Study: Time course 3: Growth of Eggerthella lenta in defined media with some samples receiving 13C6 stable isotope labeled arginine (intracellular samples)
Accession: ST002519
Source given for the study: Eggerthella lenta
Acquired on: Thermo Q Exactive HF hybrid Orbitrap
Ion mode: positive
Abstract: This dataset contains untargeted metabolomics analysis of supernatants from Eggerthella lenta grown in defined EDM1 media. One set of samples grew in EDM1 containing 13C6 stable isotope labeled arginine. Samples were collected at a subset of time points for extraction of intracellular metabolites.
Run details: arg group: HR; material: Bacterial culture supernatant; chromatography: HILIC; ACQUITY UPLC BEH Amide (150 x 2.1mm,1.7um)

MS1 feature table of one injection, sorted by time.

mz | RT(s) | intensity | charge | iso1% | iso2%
354.9323 | 104 | 1.4e5 | - | - | -
213.9676 | 104 | 4.5e4 | - | - | -
215.1501 | 104 | 4.5e4 | - | - | -
60.0446 | 105 | 5.5e5 | - | - | -
100.9320 | 105 | 3.7e5 | - | - | -
159.1129 | 105 | 2.6e5 | - | - | -
214.0599 | 105 | 1.6e5 | - | - | -
183.0303 | 105 | 1.1e5 | - | - | -
328.8925 | 105 | 1.1e5 | - | - | -
196.2194 | 105 | 8.6e4 | - | - | -
174.1129 | 105 | 7.8e4 | - | - | -
128.9631 | 105 | 5.3e4 | - | - | -
181.0150 | 105 | 4.5e4 | - | - | -
158.1654 | 106 | 5.4e5 | - | - | -
332.3162 | 106 | 4.9e5 | - | - | -
283.1754 | 106 | 4.3e5 | - | - | -
214.0706 | 106 | 4.2e5 | - | - | -
182.9622 | 106 | 3.9e5 | - | - | -
214.1491 | 106 | 3.1e5 | - | - | -
214.0349 | 106 | 2.7e5 | - | - | -
93.0449 | 106 | 1.9e5 | - | - | -
139.9988 | 106 | 1.7e5 | - | - | -
156.1021 | 106 | 1.4e5 | - | - | -
200.9724 | 106 | 1.4e5 | - | - | -
241.9989 | 106 | 9.6e4 | - | - | -
91.0544 | 106 | 7.0e4 | - | - | -
328.2333 | 106 | 6.3e4 | - | - | -
198.1599 | 106 | 6.3e4 | - | - | -
394.7933 | 106 | 5.5e4 | - | - | -
404.8163 | 106 | 5.4e4 | - | - | -
125.0904 | 106 | 5.0e4 | - | - | -
123.0917 | 106 | 4.8e4 | - | - | -
84.0445 | 106 | 4.7e4 | - | - | -
113.1075 | 107 | 4.3e5 | - | - | -
198.1769 | 107 | 2.9e5 | - | - | -
214.0672 | 107 | 2.2e5 | - | - | -
133.9271 | 107 | 7.1e4 | - | - | -
234.1152 | 107 | 7.1e4 | - | - | -
182.9673 | 107 | 5.9e4 | - | - | -
218.0911 | 107 | 5.1e4 | - | - | -
313.1436 | 107 | 4.7e4 | - | - | -
88.9685 | 107 | 4.4e4 | - | - | -
146.0601 | 107 | 2.5e5 | - | - | -
196.1555 | 107 | 1.3e5 | - | - | -
215.1049 | 107 | 1.2e5 | - | - | -
182.9729 | 107 | 1.1e5 | - | - | -
214.1286 | 107 | 6.9e4 | - | - | -
304.9023 | 107 | 4.9e4 | - | - | -
106.0500 | 107 | 4.1e4 | - | - | -
88.0758 | 108 | 6.7e5 | - | - | -
214.0308 | 108 | 3.1e5 | - | - | -
115.9642 | 108 | 1.6e5 | - | - | -
214.1229 | 108 | 1.2e5 | - | - | -
198.1960 | 108 | 7.8e4 | - | - | -
93.0739 | 108 | 6.0e4 | - | - | -
99.0554 | 108 | 5.9e4 | - | - | -
141.9994 | 108 | 7.1e4 | - | - | -
80.0496 | 108 | 5.3e4 | - | - | -
100.9321 | 109 | 3.7e5 | - | - | -
99.9691 | 109 | 7.6e4 | - | - | -
117.0740 | 109 | 6.4e4 | - | - | -
212.1649 | 109 | 5.5e4 | - | - | -
298.1342 | 109 | 1.3e5 | - | - | -
221.0114 | 109 | 1.2e5 | - | - | -
74.0787 | 110 | 5.6e5 | - | - | -
99.0137 | 110 | 8.2e4 | - | - | -
327.2017 | 110 | 7.2e4 | - | - | -
187.9811 | 110 | 4.8e4 | - | - | -
215.1053 | 111 | 1.1e5 | - | - | -
140.9666 | 111 | 7.6e4 | - | - | -
355.8766 | 111 | 4.9e4 | - | - | -
209.1837 | 111 | 4.6e4 | - | - | -
74.0787 | 111 | 6.8e5 | - | - | -
92.0892 | 111 | 1.7e5 | - | - | -
214.1155 | 111 | 1.7e5 | - | - | -
141.1025 | 111 | 6.6e4 | - | - | -
241.2279 | 111 | 5.7e4 | - | - | -
200.0744 | 111 | 4.4e4 | - | - | -
238.0891 | 111 | 4.4e4 | - | - | -
158.0812 | 112 | 4.4e4 | - | - | -
89.0791 | 112 | 4.2e4 | - | - | -
388.2544 | 113 | 5.9e5 | 1 | 18 | -
214.9775 | 113 | 9.2e4 | - | - | -
213.2074 | 113 | 7.9e4 | - | - | -
233.1219 | 113 | 7.3e4 | - | - | -
314.0146 | 113 | 6.9e4 | - | - | -
99.9691 | 113 | 6.8e4 | - | - | -
73.0649 | 113 | 5.9e4 | - | - | -
144.9626 | 113 | 5.8e4 | - | - | -
536.7275 | 113 | 5.0e4 | - | - | -
298.1862 | 113 | 4.9e4 | - | - | -
200.2371 | 113 | 7.0e4 | - | - | -
223.0544 | 114 | 4.5e4 | - | - | -
214.1461 | 114 | 3.2e5 | - | - | -
208.1810 | 114 | 3.0e5 | - | - | -
329.3166 | 114 | 1.7e5 | - | - | -
183.9850 | 114 | 1.7e5 | - | - | -
299.3060 | 114 | 9.7e4 | - | - | -
196.1835 | 114 | 8.5e4 | - | - | -
220.1703 | 114 | 8.4e4 | - | - | -
121.0885 | 114 | 8.3e4 | - | - | -
156.1498 | 114 | 7.3e4 | - | - | -
313.1437 | 114 | 6.6e4 | - | - | -
221.9941 | 114 | 6.5e4 | - | - | -
122.4766 | 114 | 6.4e4 | - | - | -
438.3794 | 114 | 5.6e4 | - | - | -
196.1501 | 114 | 5.3e4 | - | - | -
214.2108 | 114 | 5.2e4 | - | - | -
161.9735 | 114 | 5.0e4 | - | - | -
117.1105 | 114 | 4.4e4 | - | - | -
246.1523 | 115 | 4.3e5 | 1 | 11 | -
432.2808 | 115 | 4.0e5 | 1 | 20 | -
73.0762 | 115 | 3.6e5 | - | - | -
182.9765 | 115 | 3.1e5 | - | - | -
182.9777 | 115 | 2.8e5 | - | - | -
198.1769 | 115 | 2.8e5 | - | - | -
123.0938 | 115 | 2.5e5 | - | - | -
196.1592 | 115 | 2.3e5 | - | - | -
184.9893 | 115 | 1.6e5 | - | - | -
214.0638 | 115 | 1.2e5 | - | - | -
99.0138 | 115 | 1.0e5 | - | - | -
197.1678 | 115 | 1.0e5 | - | - | -
248.8627 | 115 | 8.0e4 | - | - | -
180.1500 | 115 | 7.7e4 | - | - | -
107.0730 | 115 | 7.6e4 | - | - | -
140.9668 | 115 | 7.6e4 | - | - | -
99.0917 | 115 | 7.1e4 | - | - | -
208.1542 | 115 | 7.0e4 | - | - | -
505.7503 | 115 | 5.3e4 | - | - | -
156.1385 | 115 | 5.0e4 | - | - | -
97.9651 | 116 | 7.8e4 | - | - | -
190.1230 | 116 | 7.2e4 | - | - | -
167.0897 | 116 | 7.1e4 | - | - | -
90.5071 | 116 | 6.7e4 | - | - | -
208.1699 | 116 | 5.3e4 | - | - | -
214.1496 | 116 | 2.4e5 | - | - | -
196.1560 | 116 | 9.0e4 | - | - | -
230.2478 | 117 | 2.6e5 | - | - | -
281.2954 | 117 | 9.6e4 | - | - | -
180.1019 | 118 | 1.3e5 | - | - | -
214.0300 | 118 | 2.9e5 | - | - | -
108.5176 | 118 | 8.1e4 | - | - | -
159.1493 | 118 | 5.5e4 | - | - | -
338.3417 | 118 | 4.9e4 | - | - | -
183.9621 | 118 | 4.2e4 | - | - | -
227.1755 | 119 | 2.2e5 | - | - | -
370.3683 | 119 | 6.0e4 | - | - | -
228.0082 | 119 | 5.7e4 | - | - | -
143.1180 | 119 | 4.8e4 | - | - | -
198.1769 | 119 | 2.6e5 | - | - | -
136.0217 | 119 | 7.6e4 | - | - | -
196.1176 | 119 | 6.2e4 | - | - | -
357.3475 | 119 | 4.9e4 | - | - | -
476.3071 | 120 | 2.2e5 | - | - | -
172.1528 | 120 | 8.6e4 | - | - | -
198.1957 | 120 | 7.6e4 | - | - | -
87.0041 | 120 | 5.5e4 | - | - | -
170.1289 | 120 | 4.7e4 | - | - | -
330.3007 | 121 | 8.2e4 | - | - | -
516.3021 | 121 | 5.7e4 | - | - | -
218.0913 | 121 | 4.2e4 | - | - | -
127.1231 | 121 | 4.1e4 | - | - | -
213.1971 | 121 | 4.5e4 | - | - | -
198.1769 | 122 | 2.8e5 | - | - | -
242.0112 | 122 | 1.0e5 | - | - | -
196.1542 | 122 | 9.8e4 | - | - | -
214.1189 | 122 | 6.9e4 | - | - | -
232.1370 | 122 | 5.9e4 | - | - | -
184.5399 | 122 | 5.5e4 | - | - | -
129.1387 | 122 | 5.3e4 | - | - | -
227.2197 | 122 | 5.0e4 | - | - | -
300.9152 | 122 | 7.7e4 | - | - | -
144.9758 | 123 | 1.1e5 | - | - | -
99.0136 | 123 | 9.4e4 | - | - | -
144.9926 | 123 | 4.1e4 | - | - | -
258.8861 | 124 | 2.8e5 | - | - | -
198.9790 | 124 | 1.5e5 | - | - | -
297.9175 | 124 | 1.4e5 | - | - | -
160.0430 | 124 | 1.3e5 | - | - | -
169.9775 | 124 | 1.3e5 | - | - | -
520.3336 | 124 | 1.1e5 | - | - | -
153.9826 | 124 | 8.8e4 | - | - | -
74.0849 | 124 | 8.7e4 | - | - | -
160.9495 | 124 | 7.5e4 | - | - | -
220.0644 | 124 | 5.8e4 | - | - | -
157.9522 | 124 | 5.4e4 | - | - | -
97.9652 | 124 | 5.2e4 | - | - | -
560.3280 | 124 | 4.9e4 | - | - | -
130.9666 | 125 | 4.2e5 | - | - | -
176.9597 | 125 | 3.9e5 | - | - | -
214.0331 | 125 | 3.3e5 | - | - | -
203.9711 | 125 | 2.2e5 | - | - | -
214.1502 | 125 | 2.1e5 | - | - | -
241.0025 | 125 | 1.9e5 | - | - | -
275.8766 | 125 | 1.6e5 | - | - | -
182.9400 | 125 | 6.9e4 | - | - | -
302.3057 | 125 | 6.4e4 | - | - | -
204.1052 | 125 | 4.4e4 | - | - | -
197.9802 | 126 | 3.4e5 | - | - | -
316.9030 | 126 | 3.0e5 | - | - | -
276.8972 | 126 | 2.2e5 | - | - | -
301.9135 | 126 | 1.6e5 | - | - | -
404.8166 | 126 | 1.3e5 | - | - | -
156.9537 | 126 | 1.0e5 | - | - | -
99.0136 | 126 | 6.2e4 | - | - | -
348.3114 | 126 | 4.1e4 | - | - | -
314.3057 | 126 | 7.1e4 | - | - | -
298.9162 | 126 | 6.0e4 | - | - | -
214.1437 | 127 | 1.7e5 | - | - | -
196.1515 | 127 | 8.3e4 | - | - | -
117.0741 | 127 | 6.1e4 | - | - | -
241.2281 | 127 | 5.2e4 | - | - | -
215.0356 | 127 | 4.5e4 | - | - | -
302.2694 | 128 | 3.1e5 | - | - | -
214.0671 | 128 | 2.3e5 | - | - | -
363.7901 | 128 | 1.0e5 | - | - | -
400.3426 | 128 | 6.5e4 | - | - | -
564.3596 | 128 | 6.3e4 | - | - | -
111.0554 | 128 | 5.6e4 | - | - | -
106.0864 | 128 | 4.4e4 | - | - | -
103.1312 | 128 | 4.3e4 | - | - | -
145.0973 | 129 | 3.9e5 | - | - | -
144.9779 | 129 | 2.3e5 | - | - | -
85.0761 | 129 | 1.8e5 | - | - | -
134.0813 | 129 | 6.6e4 | - | - | -
141.9912 | 129 | 6.1e4 | - | - | -
117.1105 | 129 | 5.1e4 | - | - | -
148.0974 | 129 | 4.1e4 | - | - | -
196.1615 | 129 | 2.6e5 | - | - | -
78.0423 | 130 | 6.2e4 | - | - | -
182.9418 | 130 | 6.0e4 | - | - | -
164.1072 | 130 | 4.7e4 | - | - | -
89.0791 | 130 | 4.7e4 | - | - | -
402.3585 | 130 | 4.3e4 | - | - | -
214.0340 | 130 | 3.3e5 | - | - | -
274.2743 | 130 | 3.2e5 | 1 | 19 | -
198.1769 | 130 | 2.8e5 | - | - | -
392.7927 | 130 | 1.5e5 | - | - | -
197.1678 | 130 | 9.4e4 | - | - | -
141.9282 | 130 | 8.5e4 | - | - | -
196.1206 | 130 | 7.9e4 | - | - | -
209.9459 | 130 | 6.1e4 | - | - | -
127.0980 | 130 | 5.3e4 | - | - | -
182.0222 | 130 | 4.2e4 | - | - | -
141.9667 | 131 | 1.9e5 | - | - | -
144.9755 | 131 | 1.1e5 | - | - | -
214.0545 | 131 | 6.4e4 | - | - | -
431.8240 | 131 | 6.3e4 | - | - | -
233.1220 | 131 | 6.2e4 | - | - | -
357.8235 | 131 | 4.1e4 | - | - | -
214.1122 | 131 | 2.3e5 | - | - | -
99.0137 | 131 | 7.8e4 | - | - | -
140.9668 | 131 | 7.5e4 | - | - | -
432.8230 | 131 | 4.9e4 | - | - | -
234.1152 | 131 | 4.6e4 | - | - | -
182.9694 | 132 | 7.0e4 | - | - | -
115.9795 | 132 | 5.8e4 | - | - | -
109.0225 | 132 | 5.0e4 | - | - | -
151.0966 | 132 | 4.9e4 | - | - | -
154.1228 | 132 | 4.5e4 | - | - | -
304.9020 | 132 | 4.2e4 | - | - | -
337.1212 | 132 | 4.1e4 | - | - | -
60.0446 | 133 | 5.0e5 | - | - | -
73.0762 | 133 | 3.6e5 | - | - | -
183.9852 | 133 | 1.9e5 | - | - | -
182.9978 | 133 | 9.5e4 | - | - | -
214.1225 | 133 | 8.9e4 | - | - | -
196.1835 | 133 | 8.5e4 | - | - | -
187.9849 | 133 | 7.4e4 | - | - | -
214.2111 | 133 | 5.9e4 | - | - | -
99.0554 | 133 | 5.7e4 | - | - | -
608.3849 | 133 | 5.5e4 | - | - | -
213.9748 | 133 | 5.1e4 | - | - | -
248.8626 | 133 | 4.5e4 | - | - | -
314.0144 | 133 | 4.5e4 | - | - | -
119.9753 | 133 | 4.3e4 | - | - | -
196.1805 | 133 | 2.6e5 | - | - | -
405.8240 | 133 | 7.3e4 | - | - | -
277.8603 | 133 | 6.0e4 | - | - | -
200.2370 | 133 | 4.6e4 | - | - | -
198.1962 | 134 | 9.9e4 | - | - | -
231.1301 | 134 | 6.5e4 | - | - | -
152.1071 | 134 | 6.4e4 | - | - | -
366.7981 | 134 | 6.1e4 | - | - | -
214.0489 | 134 | 5.9e4 | - | - | -
218.1218 | 134 | 4.7e4 | - | - | -
181.1335 | 134 | 4.7e4 | - | - | -
214.0603 | 134 | 7.5e4 | - | - | -
124.0758 | 135 | 1.3e5 | - | - | -
345.0364 | 135 | 4.1e4 | - | - | -
538.7234 | 137 | 1.2e5 | - | - | -
214.1521 | 137 | 8.7e4 | - | - | -
338.3420 | 137 | 4.7e4 | - | - | -
221.9936 | 138 | 7.1e4 | - | - | -
177.9800 | 138 | 5.3e4 | - | - | -
200.0742 | 138 | 4.3e4 | - | - | -
196.1523 | 138 | 7.4e4 | - | - | -
214.0637 | 139 | 8.4e4 | - | - | -
212.1650 | 139 | 6.4e4 | - | - | -
108.5176 | 139 | 5.5e4 | - | - | -
214.0447 | 139 | 5.4e4 | - | - | -
221.2021 | 139 | 5.1e4 | - | - | -
200.2371 | 139 | 4.9e4 | - | - | -
215.1503 | 139 | 4.3e4 | - | - | -
104.9591 | 139 | 4.2e4 | - | - | -
430.3895 | 140 | 1.7e5 | 1 | 27 | -
182.9977 | 140 | 1.2e5 | - | - | -
159.1494 | 140 | 4.6e4 | - | - | -
214.0342 | 140 | 2.7e5 | - | - | -
299.3060 | 140 | 1.1e5 | - | - | -
140.9667 | 140 | 7.0e4 | - | - | -
113.0347 | 140 | 6.8e4 | - | - | -
214.2040 | 140 | 6.3e4 | - | - | -
196.2060 | 140 | 6.2e4 | - | - | -
112.0870 | 140 | 4.2e4 | - | - | -
288.2900 | 141 | 4.1e5 | - | - | -
313.3215 | 141 | 2.3e5 | 1 | 23 | -
99.9693 | 141 | 6.1e4 | - | - | -
211.1804 | 141 | 4.5e4 | - | - | -
353.9111 | 142 | 2.1e5 | - | - | -
312.8845 | 142 | 1.2e5 | - | - | -
213.2075 | 142 | 1.0e5 | - | - | -
197.1685 | 142 | 9.0e4 | - | - | -
214.1298 | 142 | 5.8e4 | - | - | -
117.0741 | 142 | 5.3e4 | - | - | -
184.5399 | 142 | 4.4e4 | - | - | -
214.1447 | 143 | 2.0e5 | - | - | -
182.1905 | 143 | 1.9e5 | - | - | -
214.0537 | 143 | 7.4e4 | - | - | -
129.1388 | 143 | 5.7e4 | - | - | -
130.0501 | 144 | 4.7e4 | - | - | -
402.3583 | 144 | 6.1e5 | 1 | 28 | -
214.1482 | 144 | 3.2e5 | - | - | -
316.2122 | 144 | 2.2e5 | - | - | -
96.9610 | 144 | 1.2e5 | - | - | -
99.0138 | 144 | 9.8e4 | - | - | -
196.2209 | 144 | 7.6e4 | - | - | -
230.2477 | 144 | 7.0e4 | - | - | -
331.9167 | 144 | 5.2e4 | - | - | -
204.1051 | 144 | 5.0e4 | - | - | -
110.5219 | 144 | 4.5e4 | - | - | -
212.2118 | 144 | 4.4e4 | - | - | -
138.0916 | 145 | 3.6e5 | - | - | -
102.0550 | 145 | 1.0e5 | - | - | -
190.0896 | 145 | 9.9e4 | - | - | -
214.9774 | 145 | 8.1e4 | - | - | -
356.1862 | 145 | 6.0e4 | - | - | -
91.0544 | 145 | 5.6e4 | - | - | -
152.0475 | 145 | 5.0e4 | - | - | -
313.1438 | 145 | 4.7e4 | - | - | -
197.1679 | 146 | 7.8e4 | - | - | -
338.3419 | 146 | 4.6e4 | - | - | -
218.0912 | 146 | 4.2e4 | - | - | -
155.1545 | 147 | 1.3e5 | - | - | -
270.3161 | 147 | 1.3e5 | - | - | -
196.1536 | 147 | 8.6e4 | - | - | -
214.1193 | 147 | 7.4e4 | - | - | -
248.8628 | 147 | 5.6e4 | - | - | -
130.1636 | 147 | 4.6e4 | - | - | -
214.0598 | 147 | 9.9e4 | - | - | -
190.1230 | 147 | 6.0e4 | - | - | -
77.0390 | 148 | 6.6e5 | - | - | -
215.1052 | 148 | 9.2e4 | - | - | -
379.2492 | 148 | 7.4e4 | - | - | -
272.9026 | 148 | 4.9e4 | - | - | -
286.2742 | 148 | 4.5e4 | - | - | -
272.2949 | 149 | 4.6e5 | 1 | 21 | -
144.9771 | 149 | 6.2e4 | - | - | -
399.2470 | 149 | 5.5e4 | - | - | -
214.2043 | 149 | 4.4e4 | - | - | -
214.1439 | 149 | 2.0e5 | - | - | -
214.1158 | 149 | 1.7e5 | - | - | -
144.9756 | 149 | 8.2e4 | - | - | -
198.1958 | 149 | 8.1e4 | - | - | -
464.7230 | 149 | 6.0e4 | - | - | -
223.0543 | 149 | 5.0e4 | - | - | -
127.0980 | 149 | 4.9e4 | - | - | -
285.2902 | 150 | 3.1e5 | 1 | 19 | -
139.9988 | 150 | 1.3e5 | - | - | -
214.0637 | 150 | 1.0e5 | - | - | -
184.2062 | 150 | 7.8e4 | - | - | -
218.1538 | 150 | 7.5e4 | - | - | -
212.2014 | 150 | 5.8e4 | - | - | -
228.0082 | 150 | 5.3e4 | - | - | -
187.9812 | 150 | 5.2e4 | - | - | -
99.9690 | 150 | 5.2e4 | - | - | -
298.1863 | 150 | 4.8e4 | - | - | -
146.9874 | 150 | 4.3e4 | - | - | -
199.0010 | 150 | 4.1e4 | - | - | -
89.0791 | 150 | 4.1e4 | - | - | -
316.3210 | 150 | 2.0e5 | 1 | 24 | -
152.1071 | 150 | 5.8e4 | - | - | -
140.9667 | 150 | 5.8e4 | - | - | -
144.9626 | 150 | 5.7e4 | - | - | -
298.0973 | 150 | 5.4e4 | - | - | -
156.1020 | 150 | 5.2e4 | - | - | -
100.0777 | 151 | 4.7e4 | - | - | -
214.0705 | 151 | 2.8e5 | - | - | -
435.8199 | 152 | 5.8e4 | - | - | -
99.9691 | 152 | 5.4e4 | - | - | -
